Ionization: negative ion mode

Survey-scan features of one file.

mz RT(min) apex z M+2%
550.004 4.54 1.9e1 - -
224.007 4.54 1.9e1 - -
358.035 4.54 1.3e1 - -
917.190 4.55 2.2e1 - -
102.951 4.55 1.3e1 - -
948.154 4.55 8.1e0 - -
1029.311 4.55 6.1e0 - -
536.070 4.56 3.2e1 - -
512.047 4.56 2.6e1 - -
824.301 4.57 6.4e1 - -
753.230 4.58 7.3e1 1 -
486.124 4.58 2.5e1 - -
871.308 4.59 1.1e1 - -
839.301 4.59 8.1e0 - -
723.204 4.60 1.8e1 - -
645.149 4.61 5.4e1 1 -
431.101 4.61 4.6e1 - -
722.080 4.61 3.2e1 - -
613.147 4.61 2.5e1 - -
776.024 4.61 2.2e1 - -
727.059 4.61 1.7e1 - -
668.058 4.61 1.1e1 - -
178.986 4.61 8.1e0 - -
793.011 4.62 4.2e1 - -
795.235 4.62 4.2e1 - -
672.083 4.62 2.7e1 1 100
593.158 4.63 1.3e1 - -
682.091 4.63 1.3e1 - -
971.329 4.63 9.1e0 - -
183.015 4.64 1.7e1 - -
206.087 4.65 1.9e1 - -
448.063 4.66 1.6e1 - -
563.156 4.67 2.0e1 - -
307.186 4.67 1.9e1 - -
153.094 4.67 1.6e1 - -
164.075 4.68 1.2e1 - -
607.171 4.68 6.9e1 - -
620.122 4.68 5.2e1 - -
102.953 4.68 2.9e1 - -
103.926 4.68 1.0e1 - -
359.154 4.69 7.3e1 1 -
770.183 4.69 8.1e0 - -
748.193 4.69 5.6e0 - -
514.217 4.70 1.8e1 - -
609.163 4.70 1.6e1 - -
419.134 4.71 5.7e1 - -
759.236 4.71 1.4e1 - -
925.304 4.71 1.3e1 - -
134.991 4.71 1.1e1 - -
218.876 4.71 7.1e0 - -
446.062 4.72 1.8e1 - -
206.979 4.72 1.5e1 - -
777.257 4.72 1.2e1 - -
103.924 4.73 1.2e1 - -
183.020 4.74 1.7e1 - -
979.295 4.74 9.1e0 - -
455.033 4.74 3.7e1 - -
555.228 4.74 2.3e1 - -
101.028 4.74 1.4e1 - -
548.178 4.75 3.7e1 - -
480.083 4.75 1.2e1 - -
717.273 4.76 6.7e1 1 -
235.099 4.76 4.2e1 - -
145.934 4.76 8.1e0 - -
827.329 4.76 5.1e0 - -
161.049 4.77 1.4e1 - -
849.277 4.77 7.1e0 - -
811.273 4.78 1.3e1 - -
779.305 4.78 1.0e1 - -
806.273 4.78 8.1e0 - -
649.185 4.79 4.8e1 - -
359.150 4.79 1.8e1 - -
808.313 4.79 1.3e1 - -
117.932 4.79 9.5e0 - -
579.161 4.79 9.1e0 - -
137.013 4.79 5.4e1 - -
535.179 4.79 2.3e1 - -
371.117 4.79 2.1e1 - -
600.108 4.79 1.3e1 - -
100.937 4.79 9.1e0 - -
190.932 4.79 8.1e0 - -
562.076 4.80 2.7e1 - -
780.319 4.80 6.1e0 - -
585.204 4.81 3.4e1 - -
387.173 4.82 4.5e1 - -
605.062 4.82 3.0e1 - -
103.921 4.82 1.1e1 - -
919.295 4.82 8.1e0 - -
584.146 4.83 2.3e1 - -
162.989 4.83 1.5e1 - -
907.319 4.83 1.1e1 - -
701.220 4.84 2.9e1 - -
1376.353 4.84 2.8e1 - -
767.308 4.84 6.7e0 - -
586.216 4.85 1.1e1 - -
665.163 4.85 2.7e1 - -
924.276 4.85 5.7e0 - -
457.008 4.88 2.4e1 - -
1126.071 4.89 5.7e1 1 -
801.086 4.89 4.2e1 - -
738.078 4.90 6.3e1 - -
1096.144 4.90 2.7e1 - -
832.010 4.90 2.5e1 - -
1155.087 4.90 2.0e1 - -
1804.208 4.90 1.7e1 - -
1471.137 4.90 1.5e1 - -
1377.345 4.90 1.2e1 - -
748.069 4.90 7.0e1 - -
402.133 4.90 5.6e1 - -
764.054 4.90 5.6e1 - -
650.193 4.90 5.6e1 - -
1068.149 4.90 3.0e1 - -
271.058 4.90 2.9e1 - -
135.048 4.90 2.5e1 - -
153.059 4.90 2.0e1 - -
1055.153 4.90 1.2e1 - -
207.034 4.91 5.4e1 - -
1043.188 4.91 5.3e1 - -
699.131 4.91 4.9e1 - -
716.044 4.91 3.6e1 - -
433.117 4.91 3.5e1 - -
1408.219 4.91 3.3e1 - -
206.101 4.91 3.3e1 - -
663.128 4.91 3.1e1 - -
1125.082 4.91 3.1e1 - -
195.035 4.91 2.9e1 - -
595.122 4.91 2.4e1 - -
1088.163 4.91 2.1e1 - -
121.034 4.91 1.8e1 - -
193.014 4.91 1.6e1 - -
743.134 4.92 6.2e1 - -
224.441 4.92 6.1e1 - -
1355.314 4.92 5.2e1 - -
429.115 4.92 4.4e1 - -
780.050 4.92 4.3e1 - -
1468.149 4.92 3.6e1 1 -
700.123 4.92 3.6e1 - -
617.077 4.92 3.2e1 - -
805.039 4.92 2.8e1 - -
438.000 4.92 2.5e1 - -
765.070 4.92 2.3e1 - -
1463.174 4.92 1.8e1 - -
823.305 4.93 5.3e1 - -
723.143 4.93 3.2e1 - -
115.924 4.93 2.5e1 - -
831.997 4.93 2.5e1 - -
768.043 4.94 3.8e1 - -
723.129 4.94 3.3e1 - -
477.074 4.94 2.6e1 - -
463.148 4.94 2.5e1 - -
539.127 4.94 1.0e1 - -
777.070 4.95 2.6e1 - -
455.042 4.96 5.5e1 - -
549.134 4.96 3.0e1 - -
307.175 4.96 6.0e1 - -
579.136 4.96 2.8e1 - -
763.304 4.96 1.9e1 - -
307.171 4.97 6.2e1 - -
715.076 4.97 1.8e1 - -
100.938 4.97 8.6e0 - -
717.089 4.98 7.2e1 - -
1127.061 4.98 3.1e1 - -
786.987 4.98 3.0e1 1 -
527.007 4.98 2.7e1 - -
166.061 4.98 2.6e1 - -
349.004 4.98 2.4e1 - -
755.062 4.98 2.0e1 - -
533.167 4.99 6.9e1 - -
1125.062 4.99 5.9e1 - -
143.954 4.99 4.4e1 - -
959.342 4.99 3.5e1 - -
1128.081 4.99 3.3e1 - -
729.057 4.99 3.3e1 - -
1096.112 4.99 2.5e1 - -
465.935 4.99 2.3e1 - -
830.990 4.99 2.1e1 - -
178.065 5.00 6.3e1 - -
187.944 5.00 4.4e1 - -
943.358 5.00 4.2e1 - -
802.998 5.00 4.0e1 - -
394.006 5.00 2.1e1 - -
771.037 5.00 1.5e1 - -
716.031 5.01 3.2e1 - -
764.076 5.01 2.9e1 - -
1179.282 5.01 2.4e1 - -
308.180 5.01 1.5e1 - -
102.949 5.01 1.1e1 - -
463.942 5.01 3.8e1 - -
696.168 5.02 1.7e1 - -
183.021 5.03 1.8e1 - -
845.242 5.03 1.7e1 - -
115.919 5.04 1.5e1 - -
710.132 5.04 1.1e1 - -
591.166 5.04 1.0e1 - -
593.011 5.05 3.0e1 - -
856.350 5.05 1.2e1 - -
117.937 5.06 7.1e0 - -
809.289 5.07 1.5e1 - -
913.353 5.07 1.0e1 - -
161.051 5.07 6.1e0 - -
753.233 5.07 3.3e1 - -
875.993 5.07 6.1e0 - -
571.266 5.08 3.3e1 - -
162.992 5.08 1.1e1 - -
731.238 5.10 1.9e1 1 -
163.044 5.10 1.5e1 - -
119.052 5.11 2.8e1 - -
103.920 5.11 1.5e1 - -
189.020 5.11 1.1e1 - -
807.291 5.12 2.6e1 - -
102.952 5.12 2.3e1 - -
532.102 5.12 3.6e1 - -
505.140 5.12 1.7e1 - -
447.119 5.12 1.4e1 - -
702.093 5.12 1.3e1 - -
100.939 5.12 1.2e1 - -
470.210 5.13 6.1e1 - -
410.188 5.13 2.0e1 - -
183.018 5.13 1.6e1 - -
193.059 5.13 1.3e1 - -
676.134 5.13 1.1e1 - -
427.197 5.14 4.5e1 - -
657.121 5.14 4.1e1 - -
415.203 5.14 3.5e1 - -
114.940 5.14 6.1e0 - -
708.107 5.15 1.1e1 - -
839.320 5.15 8.1e0 - -
610.101 5.17 2.2e1 - -
761.256 5.17 8.1e0 - -
503.165 5.18 2.2e1 - -
117.933 5.18 1.5e1 - -
146.944 5.18 1.3e1 - -
731.052 5.19 3.0e1 - -
134.988 5.20 8.7e0 - -
101.028 5.20 7.1e0 - -
632.089 5.21 2.6e1 - -
102.949 5.21 2.0e1 - -
222.057 5.21 1.3e1 - -
115.008 5.21 1.0e1 - -
353.111 5.22 5.9e1 - -
723.129 5.22 1.0e1 - -
112.990 5.22 8.1e0 - -
678.152 5.23 6.1e1 - -
730.049 5.23 4.1e1 - -
925.241 5.23 7.1e0 - -
731.067 5.23 2.6e1 - -
535.314 5.23 2.3e1 - -
115.923 5.23 1.8e1 - -
145.933 5.23 1.4e1 - -
164.045 5.23 1.0e1 - -
549.300 5.23 9.1e0 - -
680.163 5.23 7.4e0 - -
178.063 5.24 6.1e0 - -
137.012 5.25 4.6e1 - -
449.155 5.25 1.6e1 - -
483.992 5.25 1.2e1 - -
695.139 5.25 7.2e0 - -
121.032 5.27 3.8e1 - -
601.085 5.27 1.4e1 - -
554.083 5.28 3.5e1 - -
221.122 5.28 7.1e0 - -
352.150 5.29 2.6e1 - -
562.012 5.29 2.1e1 - -
414.088 5.29 1.7e1 - -
418.115 5.29 1.5e1 - -
103.926 5.29 1.2e1 - -
115.005 5.29 8.4e0 - -
577.012 5.30 4.5e1 - -
807.314 5.30 2.1e1 - -
403.108 5.30 1.5e1 - -
100.937 5.30 9.1e0 - -
745.310 5.31 5.1e1 1 -
223.065 5.32 6.8e1 - -
195.075 5.32 1.6e1 - -
352.141 5.32 1.3e1 - -
112.987 5.32 6.1e0 - -
798.287 5.34 3.1e1 - -
535.150 5.34 2.8e1 - -
637.319 5.34 6.6e0 - -
441.169 5.34 1.3e1 - -
875.265 5.35 3.6e1 1 -
778.344 5.35 2.6e1 - -
731.060 5.35 2.1e1 - -
236.097 5.35 1.4e1 - -
811.297 5.35 1.4e1 - -
415.198 5.36 2.6e1 - -
115.923 5.36 1.7e1 - -
383.047 5.36 1.4e1 - -
101.947 5.36 6.6e0 - -
679.135 5.37 2.6e1 - -
869.314 5.37 2.1e1 - -
102.951 5.38 3.2e1 - -
779.339 5.38 1.3e1 - -
540.216 5.38 1.1e1 - -
469.166 5.39 2.7e1 - -
795.313 5.39 3.0e1 - -
705.276 5.39 1.1e1 - -
772.132 5.39 1.0e1 - -
145.935 5.39 9.1e0 - -
969.374 5.41 1.1e1 - -
385.156 5.42 5.6e1 - -
179.109 5.42 4.2e1 - -
599.079 5.42 2.1e1 - -
115.923 5.42 1.6e1 - -
693.100 5.43 5.5e1 - -
708.096 5.43 3.7e1 - -
613.158 5.44 5.8e1 - -
694.113 5.44 2.1e1 - -
117.933 5.44 1.8e1 - -
697.099 5.44 1.5e1 - -
825.300 5.44 1.1e1 - -
716.061 5.44 9.1e0 - -
401.129 5.45 1.2e1 - -
114.940 5.45 9.1e0 - -
787.260 5.45 9.1e0 - -
100.934 5.45 1.4e1 - -
682.370 5.47 2.1e1 - -
876.265 5.47 1.1e1 - -
112.989 5.49 1.2e1 - -
183.017 5.50 1.4e1 - -
643.269 5.50 6.1e0 - -
761.275 5.51 2.4e1 - -
731.045 5.51 1.5e1 - -
519.324 5.51 1.2e1 - -
118.996 5.52 9.7e0 - -
535.316 5.53 3.7e1 - -
221.122 5.53 2.8e1 - -
134.991 5.53 1.2e1 - -
771.238 5.53 6.1e0 - -
501.166 5.54 3.8e1 - -
759.254 5.54 3.3e1 - -
223.063 5.55 4.4e1 - -
206.981 5.55 1.9e1 - -
730.062 5.55 1.6e1 - -
114.947 5.55 7.1e0 - -
758.236 5.56 4.9e1 - -
100.934 5.56 9.1e0 - -
543.194 5.57 3.2e1 - -
146.944 5.57 2.0e1 - -
178.984 5.57 1.5e1 - -
173.876 5.58 1.2e1 - -
115.008 5.58 7.1e0 - -
262.858 5.61 8.1e0 - -
519.302 5.61 8.1e0 - -
133.019 5.62 1.4e1 - -
101.942 5.62 1.1e1 - -
554.111 5.62 1.0e1 - -
190.932 5.63 1.6e1 - -
801.285 5.63 8.1e0 - -
547.280 5.64 1.0e1 - -
387.169 5.65 2.6e1 - -
523.356 5.65 2.6e1 - -
678.143 5.66 2.1e1 - -
225.117 5.67 4.5e1 - -
144.926 5.67 8.5e0 - -
805.300 5.68 1.3e1 - -
723.384 5.68 1.0e1 - -
181.130 5.70 1.8e1 - -
179.108 5.70 1.1e1 - -
971.365 5.70 7.1e0 - -
162.980 5.71 1.3e1 - -
640.062 5.72 2.7e1 - -
183.024 5.72 1.2e1 - -
173.873 5.72 1.1e1 - -
218.876 5.72 1.0e1 - -
521.339 5.72 3.6e1 - -
575.130 5.72 1.9e1 - -
775.328 5.73 4.3e1 - -
601.277 5.73 4.3e1 - -
508.109 5.74 3.2e1 - -
647.282 5.75 3.4e1 - -
732.102 5.75 3.2e1 - -
102.951 5.75 2.6e1 - -
689.095 5.75 2.1e1 - -
115.923 5.75 2.0e1 - -
709.138 5.75 1.5e1 - -
613.157 5.76 6.2e1 - -
734.105 5.76 6.1e1 - -
1238.277 5.76 3.6e1 - -
788.251 5.76 1.1e1 - -
808.033 5.77 4.4e1 - -
690.099 5.77 4.1e1 - -
839.298 5.77 3.1e1 1 -
679.164 5.77 2.5e1 - -
717.103 5.78 5.0e1 - -
708.104 5.78 4.6e1 - -
763.319 5.78 4.3e1 - -
695.107 5.78 4.1e1 - -
733.094 5.78 3.0e1 - -
678.150 5.78 1.8e1 - -
860.234 5.78 1.6e1 - -
145.934 5.78 1.2e1 - -
118.995 5.78 9.1e0 - -
779.318 5.79 4.7e1 - -
809.343 5.79 3.2e1 - -
745.313 5.79 2.6e1 - -
764.326 5.81 1.7e1 - -
117.930 5.82 1.5e1 - -
577.312 5.82 1.3e1 - -
173.878 5.82 1.2e1 - -
